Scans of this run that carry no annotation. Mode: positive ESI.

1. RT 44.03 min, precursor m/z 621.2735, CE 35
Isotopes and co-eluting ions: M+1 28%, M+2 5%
peaks = {487.389: 2.2, 529.161: 3.1, 533.333: 5.3, 561.294: 100.0, 562.267: 17.4, 589.253: 10.2, 593.295: 27.2, 594.426: 4.3}

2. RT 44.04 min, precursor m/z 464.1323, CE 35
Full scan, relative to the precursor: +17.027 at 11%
peaks = {195.041: 100.0, 196.112: 9.8, 207.151: 16.0, 208.148: 25.5, 209.067: 62.3, 281.232: 19.9, 282.101: 16.0, 361.442: 19.1, 371.997: 24.4, 394.287: 11.1, 414.231: 9.1, 418.827: 18.5, 431.994: 15.7, 445.491: 52.8, 446.243: 59.5, 447.485: 9.8, 448.659: 35.7, 454.820: 9.3}

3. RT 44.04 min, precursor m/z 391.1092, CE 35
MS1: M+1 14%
peaks = {119.137: 14.3, 171.222: 14.4, 209.157: 12.5, 221.225: 21.4, 246.100: 16.4, 277.111: 13.7, 299.158: 38.8, 308.305: 16.9, 335.224: 28.6, 341.377: 42.3, 345.400: 13.4, 355.270: 18.4, 363.200: 13.2, 364.348: 16.6, 372.302: 25.8, 373.344: 100.0, 375.210: 25.4, 376.068: 23.3}

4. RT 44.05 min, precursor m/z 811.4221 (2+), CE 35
peaks = {666.092: 22.2, 679.845: 52.0, 680.555: 47.5, 722.656: 24.5, 728.194: 9.0, 736.361: 100.0, 737.070: 87.4, 788.161: 33.0, 789.075: 6.8, 793.187: 14.0, 801.751: 9.5, 994.494: 6.1, 1065.575: 14.7, 1066.532: 6.7, 1164.578: 29.6, 1165.540: 15.8, 1221.618: 11.4, 1222.669: 6.7}

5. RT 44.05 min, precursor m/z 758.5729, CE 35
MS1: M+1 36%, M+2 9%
peaks = {428.122: 18.4, 442.882: 13.7, 444.099: 34.4, 478.488: 54.8, 496.322: 68.5, 498.383: 13.3, 501.113: 18.1, 502.368: 20.3, 519.558: 17.3, 535.853: 12.6, 559.046: 51.0, 561.528: 19.4, 572.666: 100.0, 595.568: 12.9, 666.850: 17.0, 723.696: 18.7, 727.274: 18.7, 740.229: 69.4}

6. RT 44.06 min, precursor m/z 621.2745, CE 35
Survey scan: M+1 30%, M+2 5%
peaks = {529.062: 2.4, 533.289: 4.5, 561.272: 100.0, 562.281: 17.7, 589.202: 10.8, 593.299: 31.4, 594.337: 4.5}

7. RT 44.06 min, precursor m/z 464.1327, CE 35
peaks = {192.904: 23.0, 194.135: 43.3, 195.113: 100.0, 208.112: 42.2, 209.050: 77.8, 211.139: 42.4, 226.050: 21.4, 252.303: 22.6, 354.084: 21.1, 372.094: 27.0, 386.938: 19.6, 403.297: 22.3, 421.317: 23.1, 432.284: 33.7, 445.324: 70.7, 446.178: 71.7, 449.100: 20.7, 455.708: 29.8}

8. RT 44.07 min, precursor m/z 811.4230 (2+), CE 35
peaks = {665.801: 8.0, 666.487: 6.8, 680.118: 49.9, 681.045: 8.4, 722.742: 12.9, 736.538: 100.0, 737.497: 18.3, 788.207: 23.0, 789.147: 4.2, 793.194: 5.9, 793.856: 4.3, 801.709: 5.4, 994.477: 4.5, 1065.465: 6.7, 1066.549: 4.3, 1164.564: 17.7, 1165.677: 9.7, 1221.612: 5.4}

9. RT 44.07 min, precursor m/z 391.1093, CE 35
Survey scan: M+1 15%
peaks = {164.015: 14.0, 251.073: 22.0, 261.237: 23.4, 263.235: 23.3, 277.296: 30.5, 279.224: 15.5, 289.060: 15.1, 296.703: 14.6, 299.093: 34.7, 311.234: 31.1, 331.240: 19.2, 335.317: 37.5, 341.395: 44.6, 350.103: 12.6, 363.109: 20.7, 373.311: 100.0, 374.955: 32.5, 376.068: 16.7}

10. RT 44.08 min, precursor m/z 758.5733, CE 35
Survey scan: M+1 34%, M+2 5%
peaks = {412.678: 11.8, 426.795: 12.5, 429.328: 18.6, 444.506: 6.3, 478.487: 81.6, 496.418: 71.2, 502.362: 100.0, 505.030: 10.8, 516.077: 9.8, 518.246: 9.5, 532.597: 16.7, 535.324: 15.1, 573.476: 18.7, 575.329: 33.9, 577.346: 29.1, 586.681: 15.6, 730.665: 6.0, 740.631: 30.6}

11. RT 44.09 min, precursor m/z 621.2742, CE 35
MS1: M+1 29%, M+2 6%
peaks = {529.212: 2.2, 533.318: 5.4, 561.274: 100.0, 562.331: 17.2, 589.313: 9.2, 593.297: 28.2, 594.436: 3.7}

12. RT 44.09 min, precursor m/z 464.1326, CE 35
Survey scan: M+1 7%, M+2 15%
peaks = {192.807: 18.6, 193.972: 21.0, 195.045: 100.0, 208.058: 13.2, 209.060: 76.2, 220.146: 5.9, 227.010: 9.4, 253.057: 6.9, 255.238: 12.7, 277.149: 6.5, 280.198: 10.3, 335.383: 9.5, 372.263: 8.5, 401.318: 11.3, 436.409: 12.9, 445.220: 70.8, 446.214: 43.4, 449.062: 15.0}

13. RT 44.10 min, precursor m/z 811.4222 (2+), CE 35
peaks = {666.082: 10.4, 680.095: 47.3, 681.009: 8.8, 722.626: 12.3, 727.691: 5.3, 736.592: 100.0, 737.474: 19.4, 787.841: 10.7, 788.605: 9.0, 793.368: 6.1, 794.128: 3.5, 801.786: 5.9, 994.499: 3.5, 1065.502: 8.0, 1164.547: 14.2, 1165.581: 10.4, 1221.585: 6.5, 1222.544: 4.0}

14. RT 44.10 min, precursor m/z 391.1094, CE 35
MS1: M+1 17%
peaks = {145.189: 12.9, 149.099: 27.5, 169.141: 14.8, 221.103: 13.1, 251.301: 17.3, 277.216: 19.0, 283.183: 17.3, 289.355: 14.9, 295.305: 13.9, 297.021: 32.7, 298.078: 15.3, 299.055: 76.6, 307.188: 12.2, 309.118: 12.0, 335.253: 19.5, 341.266: 20.0, 355.354: 12.3, 373.258: 100.0}

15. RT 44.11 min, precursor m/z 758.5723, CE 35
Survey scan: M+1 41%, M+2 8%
peaks = {247.297: 27.2, 444.005: 57.5, 478.352: 85.5, 496.350: 100.0, 502.244: 87.5, 518.091: 67.5, 528.456: 22.0, 532.503: 30.5, 536.306: 22.2, 539.446: 31.0, 573.640: 60.2, 597.207: 28.9, 619.047: 39.4, 698.457: 25.7, 713.131: 24.6, 726.140: 23.6, 740.049: 71.3, 755.927: 26.0}

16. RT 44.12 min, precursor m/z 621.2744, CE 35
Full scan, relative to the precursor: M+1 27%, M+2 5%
peaks = {529.212: 2.8, 533.262: 5.6, 561.314: 100.0, 562.345: 17.0, 589.213: 10.5, 593.357: 26.2, 594.310: 5.6}

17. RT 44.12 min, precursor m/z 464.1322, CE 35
peaks = {179.133: 10.6, 193.124: 49.3, 194.049: 40.9, 195.130: 100.0, 207.088: 13.5, 209.176: 78.3, 210.065: 43.6, 211.087: 20.1, 282.261: 12.3, 301.201: 17.4, 349.331: 11.9, 360.336: 17.8, 417.469: 11.3, 418.280: 14.8, 435.313: 12.7, 445.343: 82.0, 446.126: 21.5, 449.052: 20.5}

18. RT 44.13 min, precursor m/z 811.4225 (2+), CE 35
peaks = {666.020: 10.6, 680.116: 46.3, 680.984: 10.1, 722.405: 8.3, 723.197: 6.0, 728.114: 3.5, 736.620: 100.0, 737.549: 14.2, 788.145: 19.6, 788.973: 3.6, 793.187: 7.0, 794.009: 3.8, 801.684: 4.7, 1065.520: 6.7, 1164.556: 15.3, 1165.535: 9.2, 1221.512: 6.7, 1222.673: 3.7}

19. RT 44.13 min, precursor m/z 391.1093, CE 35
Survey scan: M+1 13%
peaks = {149.095: 30.5, 166.834: 17.1, 209.170: 10.1, 223.207: 10.2, 224.842: 14.2, 251.032: 10.1, 265.261: 10.0, 279.294: 9.7, 282.180: 14.9, 283.228: 27.3, 296.988: 26.0, 298.162: 23.7, 299.075: 100.0, 331.207: 9.1, 335.323: 24.5, 340.686: 10.4, 363.414: 15.3, 373.280: 56.4}

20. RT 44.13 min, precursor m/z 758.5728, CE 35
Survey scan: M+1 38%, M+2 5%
peaks = {429.041: 21.2, 478.360: 21.7, 496.579: 25.3, 502.384: 100.0, 518.401: 15.8, 519.778: 18.1, 529.622: 14.7, 535.570: 16.2, 553.663: 17.2, 573.189: 14.7, 586.214: 11.9, 617.267: 29.1, 639.161: 61.1, 644.226: 15.2, 660.556: 15.6, 715.346: 15.5, 740.201: 50.6, 740.929: 23.8}

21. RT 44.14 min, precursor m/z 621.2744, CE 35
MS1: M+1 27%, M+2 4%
peaks = {529.178: 2.6, 533.345: 5.1, 561.286: 100.0, 562.349: 15.0, 589.256: 9.4, 593.285: 28.8, 594.375: 4.3}

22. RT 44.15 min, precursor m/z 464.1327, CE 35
peaks = {192.974: 20.8, 194.189: 26.8, 195.159: 50.6, 208.250: 30.9, 209.095: 45.9, 210.116: 9.0, 211.045: 17.6, 266.989: 8.8, 337.123: 10.2, 371.867: 13.9, 391.445: 8.7, 403.493: 17.3, 421.435: 9.1, 428.287: 9.5, 432.121: 11.2, 440.888: 10.4, 445.460: 100.0, 446.496: 20.4}

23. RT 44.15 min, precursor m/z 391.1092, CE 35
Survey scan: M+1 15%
peaks = {149.094: 15.0, 173.118: 15.2, 197.056: 14.8, 223.211: 16.4, 265.148: 13.3, 279.148: 15.8, 283.296: 14.4, 289.200: 19.5, 293.205: 14.4, 299.122: 48.9, 335.339: 17.8, 341.197: 46.0, 363.421: 21.7, 372.419: 39.2, 373.316: 100.0, 375.068: 24.7, 376.264: 42.1, 382.173: 16.2}

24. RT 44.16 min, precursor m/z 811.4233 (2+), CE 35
peaks = {665.827: 7.2, 666.493: 7.3, 679.833: 34.2, 680.453: 21.2, 681.070: 9.4, 722.634: 14.1, 728.039: 5.2, 736.602: 100.0, 737.439: 18.8, 788.108: 21.3, 789.159: 4.8, 793.213: 6.1, 801.634: 5.5, 1065.545: 8.9, 1164.515: 18.5, 1165.561: 11.4, 1221.592: 7.8, 1222.591: 5.1}

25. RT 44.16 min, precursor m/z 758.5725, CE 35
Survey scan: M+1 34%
peaks = {238.122: 12.4, 296.930: 31.8, 338.216: 39.4, 397.064: 19.4, 442.790: 23.4, 444.018: 23.7, 463.419: 19.2, 478.423: 65.8, 496.468: 95.8, 502.402: 99.6, 515.579: 32.3, 516.781: 26.5, 518.070: 89.9, 575.421: 16.0, 677.014: 27.7, 686.167: 16.2, 740.388: 100.0, 743.471: 28.2}

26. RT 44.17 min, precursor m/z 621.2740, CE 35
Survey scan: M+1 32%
peaks = {487.282: 2.1, 529.231: 2.5, 533.311: 5.2, 561.306: 100.0, 562.310: 16.2, 589.252: 10.4, 593.336: 28.2, 594.400: 5.4}

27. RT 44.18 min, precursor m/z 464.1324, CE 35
peaks = {193.054: 42.6, 193.983: 29.3, 195.015: 100.0, 207.041: 19.1, 208.131: 51.6, 209.110: 46.9, 210.037: 11.7, 211.182: 22.3, 226.956: 15.2, 250.299: 12.6, 254.250: 15.0, 355.875: 12.9, 433.463: 11.5, 436.229: 14.0, 448.166: 12.3, 448.962: 17.9, 454.876: 21.8, 458.101: 11.3}

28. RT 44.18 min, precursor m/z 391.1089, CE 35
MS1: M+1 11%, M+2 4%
peaks = {133.057: 9.8, 149.109: 29.0, 221.156: 20.4, 225.176: 15.2, 233.029: 9.2, 250.968: 15.2, 263.097: 9.8, 279.101: 9.4, 297.035: 19.4, 298.971: 44.7, 305.284: 10.0, 335.201: 29.2, 341.191: 25.0, 347.145: 14.3, 355.290: 13.4, 363.044: 9.9, 372.442: 39.7, 373.180: 100.0}

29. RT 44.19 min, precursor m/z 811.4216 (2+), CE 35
peaks = {666.104: 10.8, 680.127: 50.9, 681.060: 8.9, 722.385: 6.7, 723.089: 7.6, 727.672: 4.0, 736.583: 100.0, 737.487: 19.2, 788.165: 19.9, 789.098: 3.8, 793.691: 7.8, 801.745: 5.2, 994.462: 4.4, 1065.563: 7.1, 1066.509: 4.3, 1164.557: 14.8, 1165.548: 9.7, 1221.608: 6.2}

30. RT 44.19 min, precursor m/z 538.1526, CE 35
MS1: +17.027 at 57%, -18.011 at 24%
peaks = {299.349: 24.1, 307.959: 15.0, 326.130: 18.3, 376.682: 41.0, 429.222: 15.1, 457.950: 25.5, 469.713: 23.4, 475.262: 14.9, 486.223: 28.8, 491.233: 24.5, 508.894: 30.4, 510.375: 27.3, 519.243: 93.3, 520.368: 100.0, 521.324: 51.8, 522.251: 24.1, 522.950: 33.4, 529.956: 36.1}

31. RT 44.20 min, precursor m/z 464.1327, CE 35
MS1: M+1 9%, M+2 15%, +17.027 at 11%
peaks = {191.126: 10.4, 193.150: 24.4, 194.962: 43.0, 196.198: 12.9, 207.126: 20.6, 208.237: 33.9, 209.175: 70.8, 211.128: 9.7, 253.067: 10.1, 282.130: 14.9, 297.317: 10.7, 372.187: 13.4, 428.354: 12.3, 432.266: 17.5, 445.700: 100.0, 449.337: 21.8, 450.269: 10.0, 460.851: 16.0}

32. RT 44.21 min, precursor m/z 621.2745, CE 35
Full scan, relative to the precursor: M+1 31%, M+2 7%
peaks = {529.200: 2.2, 533.403: 4.8, 561.311: 100.0, 562.294: 17.2, 589.217: 10.0, 590.313: 2.6, 593.314: 27.4, 594.439: 6.0}

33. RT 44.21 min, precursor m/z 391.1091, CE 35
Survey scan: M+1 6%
peaks = {149.148: 14.9, 195.036: 15.5, 222.991: 13.7, 234.946: 15.2, 279.258: 18.4, 299.076: 51.3, 335.238: 17.2, 341.075: 20.5, 349.212: 11.4, 355.045: 13.7, 359.116: 10.9, 362.154: 12.5, 363.132: 15.3, 372.351: 40.7, 373.259: 100.0, 375.434: 21.4, 376.069: 20.1, 382.090: 16.6}

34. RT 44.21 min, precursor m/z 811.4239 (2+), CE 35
peaks = {666.111: 10.6, 679.850: 28.1, 680.575: 27.9, 722.606: 14.7, 723.660: 4.3, 727.668: 5.0, 736.634: 100.0, 737.519: 16.1, 788.090: 17.8, 788.937: 4.3, 793.168: 7.5, 801.713: 7.6, 1065.520: 6.4, 1066.558: 4.0, 1164.545: 16.2, 1165.545: 8.1, 1221.511: 6.3, 1222.585: 5.0}

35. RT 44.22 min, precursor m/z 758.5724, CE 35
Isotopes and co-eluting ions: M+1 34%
peaks = {246.216: 10.4, 291.316: 12.8, 312.025: 7.6, 441.767: 35.1, 478.351: 100.0, 496.360: 84.2, 502.458: 89.8, 516.253: 21.5, 518.229: 9.9, 575.524: 25.0, 607.384: 21.9, 610.314: 12.5, 640.211: 10.5, 646.564: 10.2, 653.969: 8.5, 694.165: 14.7, 740.454: 10.2, 741.436: 9.9}

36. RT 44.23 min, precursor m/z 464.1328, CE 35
peaks = {193.025: 45.7, 194.048: 40.0, 195.079: 100.0, 207.205: 14.8, 208.216: 47.2, 209.155: 70.6, 282.058: 14.4, 371.715: 12.9, 406.167: 21.4, 407.323: 12.1, 415.702: 16.4, 421.457: 17.6, 428.965: 12.7, 445.326: 57.2, 446.304: 38.0, 449.471: 16.3, 454.353: 13.5, 459.822: 11.1}

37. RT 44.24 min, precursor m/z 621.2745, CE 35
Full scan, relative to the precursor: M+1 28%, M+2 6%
peaks = {529.183: 2.6, 533.254: 5.0, 561.281: 100.0, 562.342: 16.6, 589.254: 10.4, 593.302: 26.4, 594.365: 4.8}

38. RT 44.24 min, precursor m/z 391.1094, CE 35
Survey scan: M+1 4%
peaks = {149.134: 45.0, 177.909: 28.0, 283.180: 36.4, 296.974: 40.6, 298.293: 42.8, 299.066: 100.0, 307.333: 29.8, 318.117: 35.2, 341.370: 82.4, 345.113: 56.2, 347.823: 31.5, 355.088: 30.1, 362.366: 21.6, 372.446: 93.8, 373.307: 86.9, 375.063: 74.6, 376.137: 51.1, 382.250: 22.3}

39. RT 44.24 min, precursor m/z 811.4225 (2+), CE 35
peaks = {666.077: 12.4, 679.869: 34.2, 680.538: 28.9, 722.676: 16.0, 727.999: 6.4, 736.581: 100.0, 737.480: 22.0, 788.128: 19.4, 789.186: 4.2, 793.190: 7.6, 801.770: 5.8, 994.498: 4.5, 1065.542: 8.5, 1066.573: 4.9, 1164.564: 17.5, 1165.614: 11.2, 1221.569: 8.6, 1222.632: 6.0}

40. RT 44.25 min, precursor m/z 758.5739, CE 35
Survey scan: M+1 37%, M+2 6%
peaks = {325.209: 7.7, 375.084: 5.6, 443.197: 4.5, 454.969: 6.9, 474.531: 7.9, 478.472: 36.3, 484.655: 14.0, 496.212: 100.0, 502.520: 61.7, 531.298: 6.6, 532.553: 6.2, 543.528: 10.2, 564.287: 12.4, 590.946: 8.4, 603.957: 4.0, 645.491: 4.7, 740.299: 6.4, 741.922: 20.2}

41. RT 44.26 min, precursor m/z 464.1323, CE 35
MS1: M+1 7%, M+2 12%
peaks = {193.099: 31.5, 194.102: 44.9, 195.008: 100.0, 208.052: 23.8, 209.067: 61.1, 211.032: 46.0, 213.012: 9.9, 227.065: 10.3, 297.944: 35.7, 372.129: 27.1, 379.337: 14.9, 381.204: 12.6, 405.257: 18.8, 428.322: 10.6, 435.241: 8.5, 436.695: 18.2, 446.428: 48.9, 449.513: 13.4}

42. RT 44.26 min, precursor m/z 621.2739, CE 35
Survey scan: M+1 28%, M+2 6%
peaks = {529.303: 2.1, 533.306: 4.2, 561.283: 100.0, 562.276: 17.7, 589.205: 8.8, 593.323: 28.1, 594.374: 4.9}

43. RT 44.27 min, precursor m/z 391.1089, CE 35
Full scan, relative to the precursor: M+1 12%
peaks = {149.143: 46.3, 187.216: 19.6, 211.094: 20.9, 222.865: 19.6, 251.300: 32.9, 283.214: 17.1, 284.143: 22.8, 297.170: 26.4, 298.979: 69.5, 303.226: 20.2, 307.285: 19.1, 309.084: 19.7, 341.250: 22.4, 363.315: 25.2, 364.121: 19.9, 373.313: 100.0, 375.033: 66.7, 376.075: 30.0}

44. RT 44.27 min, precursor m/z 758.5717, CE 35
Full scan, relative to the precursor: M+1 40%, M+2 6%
peaks = {442.056: 38.7, 443.782: 33.7, 478.327: 81.1, 480.118: 36.1, 496.381: 55.5, 502.285: 89.1, 515.979: 34.3, 518.060: 73.8, 538.375: 22.3, 575.424: 57.4, 592.073: 42.0, 597.136: 25.6, 612.655: 22.3, 691.443: 32.8, 727.111: 25.6, 739.242: 100.0, 740.379: 72.4, 742.094: 55.5}

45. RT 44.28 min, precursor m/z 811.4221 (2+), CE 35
peaks = {666.007: 10.1, 680.016: 52.9, 680.983: 8.2, 722.745: 16.6, 727.765: 4.6, 736.580: 100.0, 737.393: 16.9, 738.008: 5.0, 787.834: 9.5, 788.590: 11.7, 793.171: 7.9, 794.089: 5.2, 1065.521: 6.6, 1164.546: 14.2, 1165.635: 9.7, 1166.580: 4.3, 1221.571: 6.8, 1222.679: 5.4}

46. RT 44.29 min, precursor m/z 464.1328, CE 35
peaks = {193.160: 22.6, 194.107: 45.3, 195.190: 100.0, 208.141: 19.2, 209.224: 74.8, 239.236: 13.1, 282.130: 20.1, 298.262: 39.6, 308.160: 17.8, 324.352: 29.3, 432.094: 12.8, 433.018: 41.0, 437.426: 17.4, 445.327: 56.9, 446.213: 39.5, 449.200: 28.6, 455.366: 23.6, 459.971: 20.1}

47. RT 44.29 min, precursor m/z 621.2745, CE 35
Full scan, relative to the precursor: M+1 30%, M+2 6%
peaks = {529.202: 2.2, 533.340: 4.3, 561.279: 100.0, 562.263: 17.6, 589.243: 10.1, 593.304: 26.7, 594.307: 6.1}

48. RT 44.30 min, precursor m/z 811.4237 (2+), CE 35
peaks = {666.085: 13.0, 680.128: 48.4, 681.102: 8.4, 722.330: 8.2, 723.109: 7.8, 727.756: 5.0, 736.620: 100.0, 737.544: 16.4, 788.150: 18.5, 789.091: 4.8, 793.639: 7.1, 801.683: 5.2, 1065.442: 6.7, 1066.535: 4.6, 1164.581: 16.5, 1165.590: 9.4, 1221.669: 6.8, 1222.624: 4.0}

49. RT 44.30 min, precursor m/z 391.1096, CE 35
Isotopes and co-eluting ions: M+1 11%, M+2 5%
peaks = {138.044: 11.2, 149.134: 43.8, 165.167: 10.9, 209.171: 17.8, 247.153: 11.4, 251.008: 10.2, 263.132: 9.8, 297.162: 24.4, 298.835: 100.0, 341.324: 40.3, 344.790: 20.5, 359.215: 15.4, 363.197: 16.2, 372.448: 64.4, 373.379: 31.4, 375.080: 14.2, 376.050: 39.1, 377.060: 16.6}

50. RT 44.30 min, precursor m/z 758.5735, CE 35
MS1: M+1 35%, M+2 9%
peaks = {425.476: 22.1, 448.292: 9.8, 460.495: 13.1, 478.585: 57.0, 496.322: 55.9, 502.398: 100.0, 517.994: 24.7, 549.662: 11.0, 554.379: 31.9, 573.424: 25.8, 575.570: 27.1, 586.798: 8.9, 672.999: 11.9, 674.405: 10.3, 716.236: 12.4, 733.509: 8.7, 740.257: 26.6, 742.129: 33.4}

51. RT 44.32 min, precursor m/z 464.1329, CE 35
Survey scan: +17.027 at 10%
peaks = {149.034: 10.1, 192.831: 47.9, 194.159: 26.2, 195.048: 85.2, 208.006: 39.1, 209.167: 100.0, 211.010: 16.2, 254.205: 8.5, 333.656: 12.3, 345.077: 14.0, 403.459: 12.2, 404.259: 17.7, 405.165: 20.4, 417.190: 9.4, 435.973: 17.2, 444.929: 15.7, 446.273: 16.3, 449.361: 10.0}

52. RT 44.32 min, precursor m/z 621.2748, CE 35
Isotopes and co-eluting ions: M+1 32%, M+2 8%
peaks = {529.211: 2.1, 533.286: 4.8, 561.258: 100.0, 562.354: 20.1, 589.206: 10.2, 590.278: 2.3, 593.268: 28.3, 594.355: 5.6}

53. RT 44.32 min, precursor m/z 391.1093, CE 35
peaks = {137.126: 18.9, 138.054: 21.5, 150.981: 15.1, 211.114: 16.2, 251.768: 22.6, 276.308: 12.9, 283.096: 25.2, 299.227: 28.8, 341.224: 81.0, 361.826: 18.6, 363.357: 22.6, 372.356: 100.0, 373.280: 68.2, 375.043: 28.4, 376.210: 23.9, 377.100: 17.9, 381.665: 29.3, 383.091: 14.5}

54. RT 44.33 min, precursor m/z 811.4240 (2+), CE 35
peaks = {666.107: 11.6, 680.112: 45.6, 681.012: 11.8, 722.696: 14.8, 727.724: 4.2, 736.571: 100.0, 737.462: 18.2, 787.853: 9.1, 788.608: 12.5, 793.166: 7.0, 802.157: 5.1, 994.443: 4.6, 1065.513: 6.5, 1066.551: 4.8, 1164.552: 16.0, 1165.556: 8.2, 1221.540: 5.9, 1222.646: 4.6}

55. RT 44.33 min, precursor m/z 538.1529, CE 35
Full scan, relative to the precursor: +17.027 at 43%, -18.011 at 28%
peaks = {195.104: 16.5, 281.109: 25.9, 281.740: 54.1, 407.239: 22.3, 411.064: 16.0, 437.093: 21.9, 443.848: 27.4, 469.933: 61.9, 481.108: 20.9, 483.444: 31.8, 496.062: 16.2, 506.132: 23.1, 507.382: 20.4, 510.114: 72.3, 519.513: 100.0, 520.473: 89.7, 521.369: 35.2, 522.245: 51.8}

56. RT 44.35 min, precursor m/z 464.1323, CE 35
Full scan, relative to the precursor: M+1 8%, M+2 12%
peaks = {192.984: 64.0, 194.137: 57.0, 195.120: 68.6, 197.155: 9.0, 207.161: 8.9, 208.132: 31.9, 208.964: 100.0, 328.671: 12.8, 404.245: 13.0, 405.355: 13.9, 422.392: 8.9, 431.468: 9.9, 432.461: 18.7, 438.049: 10.4, 445.539: 78.4, 446.717: 32.4, 448.252: 12.7, 449.677: 16.3}

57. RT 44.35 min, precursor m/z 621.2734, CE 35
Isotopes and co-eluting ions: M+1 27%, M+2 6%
peaks = {487.314: 2.2, 529.248: 2.4, 533.350: 5.3, 561.266: 100.0, 562.267: 18.3, 589.263: 10.4, 593.310: 26.2, 594.352: 6.4}

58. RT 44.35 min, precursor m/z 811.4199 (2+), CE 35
peaks = {666.078: 12.5, 680.122: 48.3, 680.995: 8.5, 722.419: 7.8, 723.123: 8.5, 727.779: 4.5, 736.591: 100.0, 737.500: 20.3, 788.199: 14.1, 788.948: 4.2, 793.269: 6.7, 794.056: 3.5, 801.696: 6.6, 1065.437: 6.2, 1164.535: 14.9, 1165.580: 11.4, 1221.612: 6.9, 1222.599: 5.0}

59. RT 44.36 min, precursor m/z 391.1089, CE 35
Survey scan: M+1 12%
peaks = {148.981: 18.3, 207.147: 8.2, 276.888: 9.1, 293.320: 9.3, 298.859: 100.0, 308.879: 14.8, 327.014: 12.7, 337.704: 13.4, 341.156: 69.9, 346.785: 10.3, 355.179: 20.0, 356.096: 11.3, 358.963: 15.2, 372.159: 44.6, 373.254: 90.0, 375.040: 37.9, 376.110: 12.2, 376.823: 11.2}

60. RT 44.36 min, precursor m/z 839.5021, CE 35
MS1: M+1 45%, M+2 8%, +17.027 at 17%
peaks = {503.489: 2.7, 521.542: 5.8, 539.529: 4.1, 559.269: 3.7, 595.561: 18.2, 611.528: 2.4, 613.534: 100.0, 631.383: 2.3, 785.356: 3.0, 803.491: 3.2, 810.713: 2.2, 811.552: 3.3, 821.439: 12.7}

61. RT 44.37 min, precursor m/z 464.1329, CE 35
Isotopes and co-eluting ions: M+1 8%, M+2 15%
peaks = {193.115: 19.2, 194.081: 22.9, 195.045: 84.0, 207.028: 35.9, 208.210: 11.3, 209.139: 100.0, 210.967: 10.2, 227.103: 26.9, 281.082: 18.1, 329.119: 13.3, 417.511: 18.4, 427.204: 12.5, 431.426: 10.1, 435.308: 10.8, 445.421: 41.1, 446.302: 72.0, 447.085: 25.6, 448.705: 11.5}

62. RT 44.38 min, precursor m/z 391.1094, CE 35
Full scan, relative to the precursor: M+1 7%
peaks = {152.938: 16.0, 164.049: 28.5, 168.952: 24.4, 195.218: 36.5, 223.100: 27.3, 298.278: 31.7, 298.949: 70.5, 308.957: 21.2, 335.145: 28.1, 341.222: 72.9, 345.370: 18.8, 359.036: 19.1, 363.072: 19.2, 373.245: 100.0, 375.407: 42.9, 376.082: 37.2, 381.780: 24.8, 382.425: 16.5}

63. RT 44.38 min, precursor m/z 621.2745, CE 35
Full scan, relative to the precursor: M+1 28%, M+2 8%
peaks = {529.256: 2.3, 533.292: 5.0, 561.343: 100.0, 562.438: 16.5, 589.222: 9.4, 593.323: 29.8, 594.350: 3.8}

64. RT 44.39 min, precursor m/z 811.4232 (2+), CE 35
peaks = {666.096: 14.3, 679.882: 29.8, 680.545: 25.0, 722.633: 12.7, 727.668: 4.2, 736.609: 100.0, 737.526: 17.9, 787.887: 11.1, 788.587: 12.4, 792.994: 4.4, 793.682: 8.0, 801.745: 5.1, 994.483: 4.3, 1065.472: 6.9, 1164.593: 14.2, 1165.612: 9.1, 1221.616: 6.2, 1222.588: 4.3}

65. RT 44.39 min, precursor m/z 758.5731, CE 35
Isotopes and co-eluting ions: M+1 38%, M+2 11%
peaks = {361.434: 27.8, 371.197: 18.5, 422.410: 23.7, 444.269: 38.3, 478.445: 44.6, 496.345: 72.1, 501.210: 57.6, 502.449: 66.2, 518.133: 59.5, 520.183: 27.9, 537.960: 26.8, 573.210: 34.2, 575.736: 47.2, 604.012: 26.0, 630.388: 32.4, 653.127: 41.2, 740.156: 100.0, 741.737: 59.1}

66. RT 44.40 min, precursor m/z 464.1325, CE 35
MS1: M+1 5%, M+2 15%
peaks = {149.058: 16.3, 193.026: 69.8, 195.141: 100.0, 209.117: 91.1, 210.942: 23.5, 227.225: 14.4, 237.183: 12.9, 267.170: 12.4, 355.156: 17.3, 372.089: 38.3, 402.003: 13.6, 416.235: 12.7, 428.675: 15.7, 434.247: 25.7, 445.418: 62.0, 446.273: 79.3, 448.195: 26.3, 448.854: 14.9}

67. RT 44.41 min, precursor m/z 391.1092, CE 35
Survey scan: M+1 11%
peaks = {133.051: 11.1, 149.103: 35.3, 164.924: 19.1, 167.025: 9.8, 176.998: 10.6, 237.294: 10.3, 281.035: 13.7, 283.036: 29.6, 296.929: 21.1, 298.088: 15.5, 299.018: 100.0, 309.016: 17.8, 341.162: 68.1, 355.381: 24.1, 358.990: 18.3, 373.330: 70.1, 375.892: 23.3, 381.233: 13.4}

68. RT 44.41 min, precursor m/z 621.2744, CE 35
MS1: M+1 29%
peaks = {529.142: 2.9, 533.312: 4.5, 561.281: 100.0, 562.350: 18.8, 589.304: 9.9, 593.300: 27.9, 594.370: 5.4}

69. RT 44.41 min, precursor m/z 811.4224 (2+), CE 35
peaks = {666.045: 12.3, 679.842: 28.3, 680.526: 27.5, 722.701: 11.8, 728.228: 4.5, 736.599: 100.0, 737.495: 18.1, 787.841: 11.5, 788.564: 10.4, 793.116: 4.9, 794.283: 4.8, 994.401: 4.6, 1065.459: 7.7, 1164.600: 15.7, 1165.549: 10.7, 1166.634: 4.4, 1221.623: 6.1, 1222.621: 5.0}

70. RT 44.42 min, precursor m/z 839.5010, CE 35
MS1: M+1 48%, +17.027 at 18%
peaks = {521.524: 6.3, 539.537: 3.8, 559.268: 2.7, 595.565: 16.3, 613.463: 100.0, 803.404: 2.2, 811.253: 3.0, 821.451: 16.3}

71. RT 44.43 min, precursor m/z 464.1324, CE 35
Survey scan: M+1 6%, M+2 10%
peaks = {193.017: 22.9, 194.106: 16.9, 195.154: 88.4, 195.995: 12.4, 207.252: 24.1, 209.073: 100.0, 210.925: 16.2, 372.066: 15.9, 400.278: 12.3, 419.373: 15.2, 421.478: 13.5, 431.720: 15.3, 435.256: 16.5, 436.209: 21.0, 438.201: 21.6, 445.333: 61.9, 446.337: 30.5, 448.958: 17.1}

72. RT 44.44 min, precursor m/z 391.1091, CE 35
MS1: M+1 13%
peaks = {149.143: 14.7, 223.089: 4.7, 231.287: 5.0, 283.232: 5.7, 296.957: 22.8, 297.943: 11.6, 299.024: 100.0, 309.128: 7.2, 341.296: 18.1, 359.687: 5.3, 362.904: 5.9, 372.367: 47.9, 373.108: 23.6, 375.080: 25.8, 376.010: 8.0, 377.133: 5.1, 381.416: 8.4, 382.692: 9.7}

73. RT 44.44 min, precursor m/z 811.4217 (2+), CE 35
peaks = {665.812: 9.8, 666.550: 13.4, 680.085: 74.0, 681.008: 15.4, 722.376: 11.5, 723.112: 12.4, 727.735: 7.1, 736.298: 88.3, 737.017: 100.0, 788.149: 29.7, 789.234: 8.1, 793.134: 11.1, 801.702: 12.0, 994.454: 7.1, 1065.493: 12.4, 1164.557: 24.8, 1165.573: 14.4, 1221.644: 11.0}

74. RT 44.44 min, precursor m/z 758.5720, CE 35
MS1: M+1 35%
peaks = {390.908: 31.7, 398.274: 51.9, 443.492: 53.4, 458.400: 42.0, 474.432: 16.7, 478.035: 33.9, 478.709: 26.9, 496.494: 92.6, 502.333: 100.0, 517.896: 40.7, 575.633: 29.2, 609.384: 13.5, 694.610: 13.8, 702.917: 14.0, 704.642: 15.4, 712.397: 43.7, 719.771: 45.8, 740.463: 21.0}

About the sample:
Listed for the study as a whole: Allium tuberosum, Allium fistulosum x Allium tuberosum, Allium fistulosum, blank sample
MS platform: LTQ-FT (Thermo Fisher Scientific)
Run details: cultivar: Kinumidori; tissue: leaf; organism: Allium tuberosum
Data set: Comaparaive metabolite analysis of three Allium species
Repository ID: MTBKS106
